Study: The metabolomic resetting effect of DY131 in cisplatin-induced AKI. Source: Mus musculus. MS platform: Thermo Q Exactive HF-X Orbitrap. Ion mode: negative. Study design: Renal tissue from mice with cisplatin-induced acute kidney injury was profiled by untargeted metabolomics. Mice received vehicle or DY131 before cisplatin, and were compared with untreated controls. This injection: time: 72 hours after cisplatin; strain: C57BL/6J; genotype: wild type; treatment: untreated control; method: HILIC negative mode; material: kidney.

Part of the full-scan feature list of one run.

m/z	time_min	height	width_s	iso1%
976.622	2.91	9.5e5	4	60
958.577	2.91	4.8e5	4	42
716.521	2.91	3.3e5	5	37
243.061	2.93	1.1e8	6	10
303.083	2.93	8.2e6	6	12
200.056	2.93	3.4e6	6	-
152.034	2.93	2.6e6	4	-
328.078	2.93	1.5e6	6	13
122.023	2.93	8.9e5	6	-
153.029	2.93	4.9e5	5	-
331.077	2.93	4.4e5	5	-
361.124	2.93	3.9e5	6	-
378.116	2.93	3.1e5	5	-
182.045	2.93	3.0e5	6	-
94.029	2.93	3.0e5	6	-
1000.621	2.93	3.0e5	6	67
108.044	2.93	2.7e5	5	-
487.130	2.94	9.2e6	4	20
110.024	2.94	8.2e6	6	-
111.019	2.94	6.8e6	8	4
306.057	2.94	3.3e6	5	8
140.034	2.94	1.9e6	6	-
211.108	2.94	5.7e5	18	-
82.029	2.94	5.5e5	6	-
201.024	2.94	4.2e5	13	-
124.039	2.94	3.8e5	6	-
242.021	2.94	3.5e5	6	-
555.273	2.94	3.3e5	4	-
325.065	2.96	4.0e5	6	-
509.113	2.96	3.4e5	4	-
217.002	2.97	1.5e6	10	-
723.478	2.97	6.7e5	6	100
149.995	2.97	4.4e5	9	-
279.038	3.00	1.8e7	6	10
99.007	3.02	8.7e5	10	-
483.273	3.02	4.3e5	4	-
768.532	3.02	3.8e5	8	48
228.993	3.03	4.8e5	5	-
162.022	3.03	4.6e5	13	-
112.050	3.03	3.7e5	11	-
135.030	3.08	1.5e8	6	5
92.024	3.08	3.8e6	6	-
326.110	3.08	2.0e6	6	-
402.128	3.08	2.8e5	5	-
171.007	3.09	1.4e7	7	-
173.004	3.09	4.5e6	7	-
166.017	3.09	2.8e6	12	-
266.089	3.09	8.2e5	7	-
226.012	3.09	7.5e5	14	-
329.085	3.09	6.0e5	8	-
302.066	3.11	1.2e8	7	11
152.001	3.11	1.0e7	10	3
198.113	3.11	1.0e6	7	-
226.996	3.12	1.6e6	14	-
146.866	3.12	1.1e6	12	-
148.863	3.12	4.0e5	12	-
134.046	3.14	2.0e7	23	-
229.047	3.14	7.0e6	5	8
213.016	3.14	3.9e6	11	-
170.023	3.14	2.0e6	10	-
215.013	3.14	1.2e6	11	-
94.924	3.14	1.1e6	13	-
144.869	3.14	9.9e5	13	-
110.898	3.14	4.0e5	12	-
130.888	3.14	3.8e5	9	-
355.139	3.14	3.3e5	4	-
172.020	3.15	7.3e5	8	-
142.997	3.15	6.5e5	15	-
108.901	3.15	5.9e5	12	-
228.028	3.15	3.6e5	12	-
208.985	3.15	2.9e5	13	-
385.222	3.17	1.7e6	5	23
92.927	3.18	1.6e6	13	-
173.985	3.18	1.2e6	3	-
128.891	3.18	3.0e5	9	-
196.027	3.20	1.8e6	5	-
129.996	3.20	4.3e5	14	-
321.094	3.20	2.9e5	5	-
222.026	3.21	1.2e7	5	6
186.112	3.21	1.4e6	5	8
221.029	3.21	1.2e6	5	-
117.018	3.21	1.0e6	5	-
329.190	3.21	5.0e5	5	16
258.003	3.21	3.4e5	5	-
326.110	3.24	8.4e5	7	-
184.097	3.24	6.6e5	5	-
266.089	3.26	3.8e5	9	-
177.039	3.26	3.0e5	15	-
208.027	3.27	2.3e6	16	9
217.002	3.27	1.6e6	20	6
87.007	3.27	1.2e6	20	-
135.970	3.27	9.1e5	27	-
737.537	3.27	4.7e5	8	43
94.980	3.27	3.8e5	15	-
365.120	3.27	2.9e5	8	-
253.092	3.27	2.8e5	7	-
371.207	3.29	5.6e5	5	25
181.036	3.29	4.2e5	5	-
98.023	3.30	4.7e7	15	4
592.363	3.30	7.5e5	5	67
